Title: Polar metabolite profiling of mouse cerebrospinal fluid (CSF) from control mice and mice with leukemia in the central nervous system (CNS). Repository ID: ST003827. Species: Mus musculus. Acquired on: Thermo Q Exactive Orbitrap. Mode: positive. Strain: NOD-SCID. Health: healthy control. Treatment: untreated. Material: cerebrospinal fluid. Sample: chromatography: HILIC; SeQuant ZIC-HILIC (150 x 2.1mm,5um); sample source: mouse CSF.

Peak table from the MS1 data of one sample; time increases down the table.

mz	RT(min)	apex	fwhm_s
400.254	6.40	2.6e5	29
156.029	6.40	2.5e5	22
207.057	6.40	2.5e5	27
129.066	6.43	1.6e6	17
289.199	6.43	4.9e5	25
265.139	6.43	3.8e5	29
226.118	6.43	3.6e5	59
392.135	6.43	2.1e5	10
182.129	6.46	8.9e5	16
172.116	6.46	4.1e5	67
297.196	6.46	3.7e5	22
121.062	6.46	3.1e5	35
250.109	6.46	2.8e5	14
325.711	6.46	2.7e5	19
288.070	6.46	2.3e5	27
190.107	6.48	2.3e6	65
190.071	6.48	1.6e6	54
286.175	6.48	1.6e6	90
275.183	6.48	1.4e6	22
172.097	6.48	1.1e6	67
194.111	6.48	1.1e6	46
294.135	6.48	4.8e5	54
194.115	6.48	3.7e5	60
103.052	6.48	3.6e5	36
349.140	6.48	3.3e5	16
102.082	6.48	2.9e5	29
256.129	6.48	2.8e5	27
362.107	6.48	2.6e5	59
102.027	6.48	2.5e5	38
194.093	6.51	1.1e6	46
266.074	6.51	4.0e5	14
194.174	6.51	4.0e5	36
324.145	6.51	3.7e5	14
298.075	6.51	3.0e5	14
358.196	6.51	2.6e5	25
266.186	6.51	2.6e5	14
177.089	6.51	2.5e5	8
120.085	6.51	2.5e5	21
423.177	6.51	2.3e5	14
123.055	6.54	1.9e6	22
173.128	6.54	7.7e5	24
230.102	6.54	7.1e5	29
220.098	6.54	6.3e5	43
235.128	6.54	5.7e5	43
365.127	6.54	4.5e5	24
224.102	6.54	4.3e5	30
195.099	6.54	4.1e5	25
421.265	6.54	4.1e5	30
487.178	6.54	3.1e5	8
143.034	6.54	2.8e5	30
225.116	6.54	2.3e5	19
139.123	6.56	2.0e6	51
194.109	6.56	1.2e6	22
292.119	6.56	5.4e5	24
173.064	6.56	4.1e5	71
246.079	6.56	3.6e5	22
254.186	6.56	3.5e5	14
204.134	6.56	3.1e5	17
440.942	6.56	3.0e5	60
214.118	6.56	2.9e5	40
162.095	6.56	2.6e5	19
122.060	6.56	2.3e5	8
190.090	6.56	2.3e5	16
258.144	6.56	2.2e5	13
143.053	6.56	2.1e5	24
360.728	6.59	5.2e5	19
287.207	6.59	4.3e5	19
382.741	6.59	3.3e5	22
163.071	6.59	3.2e5	22
290.188	6.59	3.0e5	16
148.087	6.59	2.1e5	10
195.099	6.62	3.8e5	16
110.060	6.62	2.7e5	67
272.160	6.64	2.9e6	25
367.142	6.64	1.5e6	24
331.197	6.64	1.2e6	22
322.175	6.64	8.0e5	25
368.229	6.64	2.9e5	8
169.061	6.64	2.9e5	16
194.032	6.64	2.7e5	16
224.112	6.67	2.8e6	33
380.090	6.67	6.9e5	35
160.108	6.67	6.1e5	16
222.123	6.67	3.5e5	17
147.084	6.67	3.1e5	21
194.121	6.67	2.5e5	22
241.118	6.67	2.5e5	11
300.202	6.67	2.4e5	13
204.159	6.67	2.4e5	8
348.128	6.67	2.3e5	14
120.102	6.70	1.0e6	19
194.095	6.70	7.1e5	10
305.134	6.70	6.8e5	49
276.107	6.70	5.6e5	78
236.149	6.70	4.7e5	27
282.144	6.70	4.3e5	29
405.233	6.70	4.1e5	30
116.107	6.70	3.2e5	43
162.102	6.70	3.1e5	13
351.139	6.70	2.7e5	27
269.160	6.70	2.7e5	6
194.176	6.70	2.6e5	14
152.056	6.72	1.8e6	14
247.128	6.72	1.6e6	29
134.081	6.72	1.4e6	30
320.181	6.72	1.3e6	25
127.039	6.72	9.3e5	17
292.165	6.72	7.3e5	21
194.117	6.72	6.8e5	56
188.139	6.72	5.8e5	19
208.108	6.72	5.4e5	27
269.124	6.72	5.0e5	30
175.108	6.72	4.8e5	52
189.123	6.72	4.7e5	43
194.085	6.72	4.4e5	60
228.195	6.72	4.3e5	86
308.133	6.72	4.1e5	75
210.097	6.72	4.0e5	48
145.049	6.72	3.9e5	16
157.133	6.72	3.7e5	36
154.097	6.72	3.6e5	57
256.081	6.72	2.8e5	16
332.200	6.72	2.4e5	11
284.160	6.72	2.4e5	8
302.134	6.72	2.3e5	29
182.165	6.72	2.1e5	11
172.133	6.75	5.3e5	73
113.023	6.75	4.7e5	29
322.112	6.75	3.1e5	73
321.157	6.75	3.0e5	10
431.383	6.75	2.7e5	29
135.055	6.75	2.2e5	68
160.097	6.77	9.7e5	24
188.103	6.77	2.9e5	8
307.121	6.80	8.8e5	16
269.113	6.80	5.0e5	40
188.055	6.80	3.4e5	14
182.081	6.80	2.4e5	11
146.045	6.83	1.8e6	17
179.081	6.83	1.2e6	41
158.165	6.83	5.7e5	48
172.108	6.83	5.0e5	32
101.107	6.83	3.4e5	6
413.286	6.83	3.3e5	19
178.146	6.85	1.9e6	17
178.119	6.85	1.4e6	19
407.183	6.85	9.9e5	17
178.161	6.85	9.3e5	14
198.124	6.85	6.5e5	16
218.066	6.85	6.4e5	17
271.139	6.85	5.6e5	21
128.034	6.85	5.6e5	44
532.297	6.85	4.4e5	6
490.286	6.85	4.3e5	30
142.134	6.85	3.3e5	21
140.002	6.85	3.0e5	27
325.209	6.88	2.8e6	24
115.123	6.88	1.5e6	48
430.265	6.88	1.5e6	16
290.207	6.88	1.0e6	14
600.370	6.88	5.2e5	11
235.092	6.88	4.0e5	22
501.302	6.88	4.0e5	19
364.123	6.88	2.9e5	46
288.692	6.88	2.5e5	11
178.068	6.91	2.7e6	14
129.102	6.91	1.9e6	21
178.121	6.91	1.8e6	14
130.086	6.91	1.2e6	21
178.108	6.91	7.8e5	49
230.113	6.91	6.2e5	11
263.123	6.91	5.7e5	92
578.338	6.91	5.6e5	14
178.168	6.91	5.5e5	14
280.149	6.91	5.2e5	14
294.117	6.91	5.0e5	44
240.170	6.91	4.8e5	21
317.097	6.91	4.0e5	14
287.159	6.91	3.6e5	21
252.170	6.91	3.5e5	8
273.192	6.91	3.0e5	32
495.302	6.91	2.8e5	25
136.087	6.91	2.5e5	13
91.697	6.91	2.5e5	11
202.118	6.93	2.2e6	30
178.151	6.93	8.7e5	16
418.301	6.93	8.1e5	29
293.133	6.93	5.5e5	40
436.264	6.93	4.8e5	14
139.086	6.93	4.8e5	68
428.274	6.93	4.0e5	19
335.222	6.93	3.4e5	24
110.060	6.93	3.3e5	11
429.233	6.93	3.2e5	19
403.254	6.96	1.0e6	18
499.322	6.96	5.2e5	19
487.287	6.96	4.1e5	18
319.113	6.96	3.7e5	8
177.875	6.96	2.8e5	14
178.149	6.99	1.4e6	14
312.870	6.99	1.2e6	16
95.060	6.99	7.8e5	59
209.654	6.99	5.9e5	29
240.108	6.99	5.9e5	24
251.102	6.99	4.9e5	29
346.196	6.99	4.5e5	13
381.733	6.99	3.3e5	6
377.239	6.99	3.0e5	27
302.170	7.01	8.8e5	32
429.281	7.01	8.0e5	19
178.155	7.01	6.5e5	19
284.196	7.01	6.1e5	37
253.118	7.01	5.0e5	22
218.987	7.01	3.0e5	6
485.307	7.04	2.4e6	13
150.076	7.04	1.6e6	25
244.078	7.04	1.4e6	33
305.170	7.04	1.2e6	22
261.107	7.04	1.1e6	38
475.275	7.04	9.1e5	21
239.665	7.04	8.0e5	16
310.112	7.04	7.9e5	25
232.129	7.04	6.0e5	22
323.710	7.04	5.2e5	10
224.139	7.04	4.8e5	13
168.069	7.04	3.9e5	25
168.077	7.04	3.4e5	10
165.051	7.07	2.9e6	35
245.149	7.07	2.4e6	11
416.249	7.07	1.8e6	11
198.087	7.07	1.8e6	10
389.238	7.07	1.4e6	10
332.181	7.07	1.1e6	16
181.028	7.07	1.0e6	37
307.199	7.07	9.6e5	13
382.254	7.07	8.4e5	18
287.123	7.07	6.5e5	24
328.159	7.07	5.8e5	8
166.072	7.07	5.1e5	13
190.097	7.07	4.9e5	14
143.118	7.07	3.8e5	21
227.139	7.07	2.9e5	6
421.291	7.07	2.7e5	8
157.133	7.07	2.6e5	10
111.044	7.09	1.7e6	11
267.133	7.09	1.3e6	17
248.160	7.09	9.7e5	10
325.711	7.09	9.4e5	13
238.165	7.09	8.3e5	11
304.149	7.09	6.9e5	24
362.191	7.09	6.0e5	14
446.260	7.09	4.9e5	13
159.149	7.09	4.8e5	87
237.144	7.09	4.2e5	24
258.144	7.09	3.7e5	10
87.092	7.09	3.6e5	51
145.097	7.09	3.4e5	6
413.140	7.09	3.0e5	10
321.165	7.09	2.8e5	8
111.092	7.12	2.5e6	95
230.105	7.12	2.3e6	10
336.212	7.12	1.7e6	6
192.113	7.12	1.3e6	11
332.217	7.12	1.2e6	11
232.102	7.12	9.8e5	8
180.113	7.12	9.1e5	21
100.076	7.12	8.0e5	11
393.168	7.12	7.1e5	6
184.181	7.12	7.0e5	73
319.149	7.12	6.3e5	11
202.155	7.12	5.1e5	13
349.207	7.12	4.7e5	17
290.170	7.12	4.6e5	10
278.170	7.12	4.5e5	6
206.077	7.12	4.1e5	37
317.181	7.12	4.0e5	10
131.118	7.12	3.6e5	21
322.209	7.12	3.2e5	10
117.138	7.12	2.9e5	46
356.739	7.12	2.8e5	11
220.118	7.15	2.9e6	10
412.228	7.15	2.4e6	11
262.128	7.15	2.1e6	8
348.176	7.15	2.0e6	10
198.076	7.15	1.7e6	10
227.102	7.15	1.5e6	13
129.066	7.15	1.2e6	10
234.144	7.15	1.0e6	6
286.691	7.15	9.8e5	17
211.069	7.15	9.3e5	8
320.181	7.15	8.8e5	11
257.113	7.15	7.3e5	11
273.144	7.15	6.9e5	8
143.154	7.15	6.9e5	62
268.129	7.15	6.5e5	14
286.139	7.15	6.1e5	13
337.196	7.15	5.9e5	10
294.098	7.15	5.8e5	6
334.160	7.15	5.4e5	11
242.113	7.15	4.9e5	13
142.086	7.15	4.5e5	11
195.112	7.15	4.1e5	14
431.783	7.15	3.8e5	14
305.190	7.15	3.7e5	27
100.112	7.15	3.4e5	43
166.097	7.15	2.5e5	14
127.050	7.17	3.0e6	8
190.107	7.17	2.0e6	10
227.066	7.17	2.0e6	10
137.071	7.17	1.9e6	109
306.165	7.17	1.9e6	8
215.102	7.17	1.9e6	16
218.113	7.17	1.9e6	6
72.081	7.17	1.8e6	16
263.159	7.17	1.6e6	8
273.071	7.17	1.6e6	8
368.127	7.17	1.5e6	6
367.004	7.17	1.5e6	6
278.086	7.17	1.2e6	10
276.071	7.17	1.2e6	11
277.139	7.17	1.2e6	11
192.050	7.17	1.2e6	6
303.070	7.17	1.1e6	6
290.086	7.17	1.1e6	10
266.086	7.17	9.7e5	14
180.065	7.17	9.4e5	6
358.124	7.17	9.0e5	6
226.071	7.17	8.5e5	8
169.097	7.17	8.5e5	30
242.065	7.17	8.3e5	8
299.075	7.17	8.0e5	6
259.092	7.17	7.9e5	14
438.160	7.17	7.9e5	11
261.144	7.17	7.8e5	8
288.107	7.17	7.8e5	19
236.112	7.17	7.5e5	8
361.123	7.17	7.2e5	8
559.997	7.17	6.9e5	8
289.102	7.17	6.6e5	13
147.076	7.17	6.2e5	11
332.096	7.17	6.1e5	6
259.128	7.17	5.8e5	10
271.092	7.17	5.7e5	13
299.159	7.17	5.7e5	6
317.097	7.17	5.1e5	9
350.107	7.17	5.0e5	8
332.144	7.17	4.8e5	11
213.123	7.17	4.7e5	11
267.097	7.17	4.7e5	6
197.092	7.17	4.2e5	16
316.102	7.17	3.8e5	17
256.081	7.17	3.5e5	21
322.113	7.17	3.4e5	6
320.097	7.17	3.4e5	21
169.061	7.17	3.2e5	10
245.113	7.20	2.7e6	14
77.091	7.20	2.1e6	14
194.048	7.20	1.9e6	6
121.040	7.20	1.9e6	6
260.076	7.20	1.8e6	10
315.070	7.20	1.7e6	6
178.107	7.20	1.6e6	11
275.675	7.20	1.3e6	13
302.086	7.20	1.2e6	10
230.065	7.20	1.2e6	8
272.076	7.20	1.0e6	9
361.220	7.20	9.3e5	9
333.080	7.20	7.4e5	9
391.086	7.20	6.8e5	8
504.302	7.20	6.6e5	17
255.097	7.20	6.4e5	11
103.039	7.20	6.4e5	16
408.598	7.20	6.1e5	14
387.102	7.20	5.5e5	8
241.081	7.20	5.5e5	19
314.086	7.20	4.8e5	11
174.039	7.20	4.7e5	11
354.102	7.20	4.5e5	6
283.092	7.20	4.2e5	17
224.102	7.20	3.9e5	19
359.107	7.20	3.9e5	10
212.055	7.20	3.7e5	16
342.081	7.20	3.6e5	10
181.060	7.20	3.5e5	11
336.128	7.20	3.5e5	13
202.180	7.20	3.0e5	16
374.107	7.20	3.0e5	8
200.091	7.20	2.4e5	8
616.225	7.22	2.5e6	8
232.165	7.22	1.3e6	17
419.249	7.22	8.5e5	21
233.065	7.22	7.3e5	6
286.091	7.22	5.5e5	10
141.138	7.22	5.0e5	56
449.259	7.22	4.5e5	11
490.286	7.22	4.2e5	17
347.096	7.22	4.0e5	8
285.107	7.22	3.8e5	9
85.028	7.22	3.7e5	13
278.123	7.25	1.5e6	17
